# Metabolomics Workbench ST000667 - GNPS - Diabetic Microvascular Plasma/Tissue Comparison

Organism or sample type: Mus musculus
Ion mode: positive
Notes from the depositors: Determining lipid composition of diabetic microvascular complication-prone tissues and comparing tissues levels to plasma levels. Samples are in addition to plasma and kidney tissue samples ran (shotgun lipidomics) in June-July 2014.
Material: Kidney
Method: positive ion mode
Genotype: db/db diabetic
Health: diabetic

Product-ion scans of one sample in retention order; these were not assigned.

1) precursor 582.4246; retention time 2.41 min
mz = np.array([524.3707, 184.0736, 506.3609, 582.4261, 104.1080])
height = np.array([100, 15, 10, 9, 4])

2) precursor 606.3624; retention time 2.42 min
mz = np.array([606.3584, 546.3501, 487.2773, 554.3384, 104.1080, 547.2939, 508.3213, 262.0823, 184.0763, 412.0471])
height = np.array([100, 23, 17, 13, 11, 8, 7, 6, 6, 5])

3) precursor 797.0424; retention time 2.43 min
mz = np.array([546.3512, 524.3716, 487.2779, 797.0367, 184.0728, 506.3589, 104.1093])
height = np.array([100, 66, 19, 17, 6, 5, 3])

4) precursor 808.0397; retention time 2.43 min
mz = np.array([546.3525, 487.2790, 808.0368, 524.3715, 104.1068])
height = np.array([100, 26, 24, 3, 2])

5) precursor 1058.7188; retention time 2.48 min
mz = np.array([1058.7175, 546.3558, 997.5550, 524.3622, 1047.7422, 1040.5392, 802.5364, 547.3488, 797.0629, 741.4739])
height = np.array([100, 20, 18, 15, 9, 8, 7, 6, 5, 4])

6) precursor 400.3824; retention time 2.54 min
mz = np.array([400.3798, 311.2953, 365.3362, 383.3581, 299.1711, 383.3164, 347.3337, 300.1605, 57.0733, 365.3081])
height = np.array([100, 85, 11, 7, 6, 5, 4, 3, 3, 2])

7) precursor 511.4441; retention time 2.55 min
mz = np.array([511.4465, 59.0622, 450.2719, 342.3026, 493.3389, 195.0391, 317.3260, 493.3655, 152.0047, 451.0056])
height = np.array([100, 42, 31, 31, 31, 29, 24, 19, 18, 18])

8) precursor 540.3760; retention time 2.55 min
mz = np.array([540.3775, 482.3233, 523.4205, 59.0625, 341.3025, 480.2037, 327.2041, 464.2988, 133.0858, 89.0620])
height = np.array([100, 52, 22, 12, 11, 8, 7, 7, 5, 4])

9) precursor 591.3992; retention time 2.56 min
mz = np.array([533.3473, 195.0361, 59.0638, 309.0231, 195.0489, 321.2141, 530.9909, 487.1968, 309.0093, 59.0724])
height = np.array([100, 18, 10, 5, 5, 4, 3, 3, 2, 2])

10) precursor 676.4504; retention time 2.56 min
mz = np.array([676.4537, 184.0725, 195.0350, 482.3315, 618.3214, 341.3060, 644.4362, 464.3222, 464.3089, 116.9667])
height = np.array([100, 36, 21, 12, 7, 6, 5, 4, 4, 3])

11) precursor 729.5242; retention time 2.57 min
mz = np.array([729.5340, 670.3877, 184.0761, 712.4738, 59.0618, 644.4111, 546.3586, 446.9789, 195.0298, 535.3626])
height = np.array([100, 10, 7, 6, 6, 5, 5, 3, 3, 1])

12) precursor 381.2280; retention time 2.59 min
mz = np.array([321.2116, 339.2223, 260.9584, 321.0040, 200.9695, 363.3238, 172.9426, 238.9969, 298.9574, 258.9968])
height = np.array([100, 28, 11, 8, 6, 6, 5, 4, 4, 4])

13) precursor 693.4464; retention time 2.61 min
mz = np.array([693.4526, 411.0482, 217.0170, 633.2172, 632.1813, 633.2829, 505.3506, 184.0776, 631.1709, 573.2742])
height = np.array([100, 17, 14, 10, 7, 6, 4, 4, 4, 4])

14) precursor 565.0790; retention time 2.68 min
mz = np.array([371.0533, 195.0359, 329.0062, 565.0834, 310.9950, 282.2783, 116.9686, 353.0466])
height = np.array([100, 24, 18, 11, 7, 4, 2, 2])

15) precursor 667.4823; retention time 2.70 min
mz = np.array([667.4800, 658.9675, 184.0752, 607.3474, 649.4578, 525.1705, 195.0348, 581.2379, 185.0763, 607.1976])
height = np.array([100, 16, 9, 8, 7, 6, 5, 4, 3, 3])

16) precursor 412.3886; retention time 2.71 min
mz = np.array([412.3885, 59.0623, 395.3521, 377.3381, 217.0180, 218.0183, 293.0055, 311.0148, 109.1041, 218.0388])
height = np.array([100, 62, 14, 14, 13, 9, 8, 3, 3, 3])

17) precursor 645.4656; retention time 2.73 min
mz = np.array([645.4629, 636.9554, 253.0900, 360.0978, 195.0345, 601.2256, 462.3226, 602.3093, 177.1122, 503.3719])
height = np.array([100, 20, 15, 15, 12, 11, 10, 9, 9, 8])

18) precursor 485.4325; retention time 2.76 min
mz = np.array([324.1837, 59.0646, 356.2139, 412.2677, 467.1979, 485.4295, 195.0330, 355.2091, 83.0846])
height = np.array([100, 46, 40, 31, 30, 25, 8, 5, 5])

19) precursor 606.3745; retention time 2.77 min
mz = np.array([606.3747, 453.3607, 217.0182, 412.0536, 465.3496, 588.3692, 340.1092, 341.3084, 411.0584, 253.0822])
height = np.array([100, 43, 35, 20, 16, 13, 13, 11, 11, 8])

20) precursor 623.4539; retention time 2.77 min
mz = np.array([482.3528, 623.4494, 481.3539, 371.0555, 184.0741, 563.2121, 353.2740, 581.1835, 429.3310, 353.2090])
height = np.array([100, 84, 29, 28, 22, 14, 11, 9, 7, 7])

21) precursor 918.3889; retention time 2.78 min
mz = np.array([901.3619, 883.3497, 918.3852, 783.2867, 765.2773, 901.4177, 765.2585])
height = np.array([100, 18, 17, 7, 3, 3, 2])

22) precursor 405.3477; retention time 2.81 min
mz = np.array([59.0628, 149.0244, 151.0973, 195.0341, 334.9121, 274.9781])
height = np.array([100, 22, 17, 15, 6, 6])

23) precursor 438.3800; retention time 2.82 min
mz = np.array([421.3643, 239.1486, 438.3781, 257.9702, 89.0619, 403.3549, 133.0856, 59.0639, 385.3408, 125.0952])
height = np.array([100, 89, 68, 21, 17, 13, 12, 12, 6, 6])

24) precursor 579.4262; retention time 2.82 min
mz = np.array([579.4275, 570.9119, 195.0348, 385.3753, 133.0854, 235.1277, 497.1340, 458.7894, 313.3143, 89.0596])
height = np.array([100, 31, 20, 8, 6, 6, 6, 6, 5, 2])

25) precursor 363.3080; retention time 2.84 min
mz = np.array([363.3062, 259.0367, 289.2725, 261.0016, 214.9272, 345.2247, 242.9789, 59.0638, 258.9637, 239.1908])
height = np.array([100, 8, 7, 4, 4, 3, 3, 3, 3, 2])

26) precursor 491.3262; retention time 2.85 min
mz = np.array([195.0347, 491.3266, 473.3105, 445.3204, 473.3243, 116.9678, 448.2941, 377.2553, 226.1115, 339.2328])
height = np.array([100, 89, 43, 42, 38, 32, 28, 26, 25, 24])

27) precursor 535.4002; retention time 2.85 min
mz = np.array([535.3992, 526.8864, 195.0316, 89.0602, 406.2538, 177.1105, 133.0855, 353.2132, 414.9565, 116.9628])
height = np.array([100, 28, 11, 9, 9, 7, 6, 3, 3, 3])

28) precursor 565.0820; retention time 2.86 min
mz = np.array([371.0557, 195.0365, 329.0059, 565.0758, 310.9959, 116.9688, 268.9543, 353.0458])
height = np.array([100, 24, 17, 8, 6, 3, 3, 2])

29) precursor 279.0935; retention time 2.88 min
mz = np.array([279.0910, 98.9763, 158.9958, 201.0471, 159.0322, 149.0241, 177.0061, 219.0557, 116.9860, 177.0408])
height = np.array([100, 99, 62, 46, 31, 27, 17, 17, 11, 11])

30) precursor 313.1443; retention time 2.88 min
mz = np.array([149.0216, 91.0540, 205.0848, 65.0406])
height = np.array([100, 84, 36, 5])

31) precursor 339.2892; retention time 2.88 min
mz = np.array([158.9967, 339.2874, 98.9757, 219.0564, 219.0106, 135.1209, 256.9625, 177.0042, 237.0348, 159.0329])
height = np.array([100, 80, 74, 31, 31, 23, 20, 20, 19, 19])

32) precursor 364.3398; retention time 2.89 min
mz = np.array([347.3157, 364.3437, 151.0959, 89.0623, 133.0856, 329.2518, 71.0879, 57.0729, 347.2255, 285.2725])
height = np.array([100, 23, 23, 11, 10, 6, 5, 5, 2, 2])

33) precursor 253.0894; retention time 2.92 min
mz = np.array([195.0366, 116.9683, 59.0630, 253.0924, 134.9784, 88.9372, 152.9864])
height = np.array([100, 74, 43, 12, 7, 3, 3])

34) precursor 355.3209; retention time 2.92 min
mz = np.array([59.0628, 95.0883, 338.3349, 324.3348, 98.9787, 83.0857, 320.3023, 295.1975, 147.1214, 294.9393])
height = np.array([100, 38, 36, 35, 26, 23, 23, 22, 16, 11])

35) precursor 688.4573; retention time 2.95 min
mz = np.array([688.4509, 184.0731, 628.1642, 628.2350, 671.4018, 526.2557, 584.1573, 311.2900, 483.3719, 391.2333])
height = np.array([100, 23, 4, 4, 3, 3, 2, 1, 1, 1])

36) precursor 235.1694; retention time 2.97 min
mz = np.array([235.1668, 179.1043, 193.0202, 217.0230, 57.0716, 156.9976, 218.1034, 116.9645, 114.9493, 71.9533])
height = np.array([100, 20, 14, 10, 9, 3, 2, 2, 2, 1])

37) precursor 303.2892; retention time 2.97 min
mz = np.array([138.9689, 268.1257, 182.9702, 71.0849, 180.9854, 62.9834, 107.0667, 107.0754, 199.0248, 89.0583])
height = np.array([100, 93, 77, 69, 57, 45, 44, 44, 40, 27])

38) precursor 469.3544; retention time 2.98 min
mz = np.array([469.3560, 460.8412, 451.3260, 426.3092, 327.3400, 415.2453, 177.1198, 369.1388, 85.1049, 297.3234])
height = np.array([100, 25, 16, 15, 11, 9, 6, 6, 5, 5])

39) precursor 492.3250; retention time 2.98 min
mz = np.array([475.2983, 363.1718, 307.1073, 419.2392, 251.0490, 475.2672, 338.3353, 367.9169, 474.3313, 320.3268])
height = np.array([100, 90, 47, 46, 34, 29, 15, 11, 9, 7])

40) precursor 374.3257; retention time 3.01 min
mz = np.array([357.3007, 265.2512, 339.2899, 247.2392, 81.0725, 135.1167, 283.2634, 121.1012, 93.0712, 151.1494])
height = np.array([100, 85, 77, 23, 13, 11, 10, 9, 7, 7])

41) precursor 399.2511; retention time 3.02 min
mz = np.array([399.2470, 338.9644, 299.1656, 199.0748, 356.9655, 217.0146, 59.0641, 256.9734, 297.0374, 214.9550])
height = np.array([100, 66, 30, 17, 15, 12, 11, 10, 8, 7])

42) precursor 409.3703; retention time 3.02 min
mz = np.array([409.3728, 391.3257, 251.2255, 392.3076, 392.3244, 59.0617, 392.2895, 391.3494, 385.9795, 71.0868])
height = np.array([100, 56, 45, 42, 42, 30, 28, 14, 14, 12])

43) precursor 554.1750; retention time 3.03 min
mz = np.array([371.1018, 355.0706, 223.0640, 281.0517, 554.1758, 266.9997, 537.1462, 207.0318, 297.0832, 285.0081])
height = np.array([100, 82, 31, 24, 18, 16, 8, 8, 7, 6])

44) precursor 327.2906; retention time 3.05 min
mz = np.array([215.0277, 233.0288, 251.0376, 152.0639, 57.0718, 187.0336, 310.2781, 229.0952, 59.0634, 168.0614])
height = np.array([100, 69, 63, 58, 46, 36, 33, 32, 29, 27])

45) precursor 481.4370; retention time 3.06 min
mz = np.array([481.4313, 59.0627, 356.0705, 127.0793, 275.0100, 463.4025, 116.9697, 224.0731, 421.3118, 256.9924])
height = np.array([100, 33, 7, 5, 5, 5, 3, 2, 2, 1])

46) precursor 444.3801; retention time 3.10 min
mz = np.array([444.3750, 59.0664, 59.0615, 427.3268, 59.0766, 113.0987, 250.1806, 69.0731])
height = np.array([100, 25, 14, 13, 11, 9, 3, 2])

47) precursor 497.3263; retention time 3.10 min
mz = np.array([497.3238, 197.0806, 480.4035, 453.8398, 377.0587, 221.0781, 59.0626, 333.2633, 133.0911])
height = np.array([100, 24, 17, 12, 11, 8, 5, 3, 2])

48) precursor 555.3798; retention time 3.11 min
mz = np.array([372.1011, 356.0697, 371.1014, 355.0695, 223.0629, 224.0640, 282.0501, 281.0509, 267.9984, 555.3773])
height = np.array([100, 65, 41, 30, 22, 15, 15, 11, 10, 10])

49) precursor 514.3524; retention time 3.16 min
mz = np.array([197.0807, 497.3217, 135.0628, 408.2603, 181.0907, 235.1319, 123.1322, 207.0969, 147.1164, 109.1031])
height = np.array([100, 90, 22, 16, 14, 12, 12, 8, 7, 6])

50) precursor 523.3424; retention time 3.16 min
mz = np.array([195.0315, 314.9901, 197.0842, 305.1837, 358.9720, 95.0864, 341.2370, 211.0968, 239.0019, 59.0634])
height = np.array([100, 56, 56, 56, 45, 31, 29, 23, 12, 12])

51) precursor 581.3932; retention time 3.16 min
mz = np.array([581.3884, 195.0351, 59.0618, 440.3433, 563.3727, 184.0656, 378.9414, 236.9163])
height = np.array([100, 14, 9, 4, 3, 2, 1, 1])

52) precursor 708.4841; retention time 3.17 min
mz = np.array([708.4773, 184.0729, 691.4439, 525.4080, 341.2305, 605.3376])
height = np.array([100, 21, 8, 6, 4, 2])

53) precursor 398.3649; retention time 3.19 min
mz = np.array([381.3362, 363.3233, 335.3308, 338.2026, 363.2855, 317.3364, 149.0274, 381.2943, 109.0987, 177.1481])
height = np.array([100, 44, 20, 12, 6, 5, 5, 4, 4, 4])

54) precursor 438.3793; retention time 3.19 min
mz = np.array([438.3833, 421.3573, 239.1491, 89.0598, 133.0873, 337.2351, 195.0391, 59.0624, 177.1081, 421.3932])
height = np.array([100, 83, 70, 18, 18, 15, 13, 11, 9, 8])

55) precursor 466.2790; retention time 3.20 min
mz = np.array([431.2599, 406.2364, 449.2704, 424.2415, 415.0307, 324.2344, 195.0368, 449.3893, 449.3580, 204.0460])
height = np.array([100, 86, 38, 22, 14, 12, 11, 10, 7, 7])

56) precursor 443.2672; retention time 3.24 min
mz = np.array([323.2255, 341.2342, 309.2084, 383.2420, 327.2175, 359.2477, 401.2564, 98.9768, 341.2998])
height = np.array([100, 43, 37, 22, 13, 9, 9, 3, 2])

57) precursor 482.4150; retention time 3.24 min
mz = np.array([482.4174, 283.1716, 341.3064, 465.3799, 89.0641, 465.3407, 341.2409, 85.0307, 59.0625, 133.0859])
height = np.array([100, 32, 10, 8, 6, 6, 5, 4, 4, 4])

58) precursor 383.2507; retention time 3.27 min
mz = np.array([323.2254, 341.2367, 383.2525])
height = np.array([100, 41, 25])

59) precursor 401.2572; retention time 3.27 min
mz = np.array([323.2295, 341.2389, 289.0685, 383.2451, 328.2267, 345.2495, 343.1810, 360.2261, 343.2032, 341.0913])
height = np.array([100, 58, 24, 19, 14, 11, 11, 7, 7, 7])

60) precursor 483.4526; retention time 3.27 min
mz = np.array([59.0634, 341.1965, 283.1771, 323.2191, 133.0869, 382.2272, 466.2637, 253.2630, 359.2122, 284.1764])
height = np.array([100, 94, 90, 43, 41, 41, 39, 38, 34, 30])
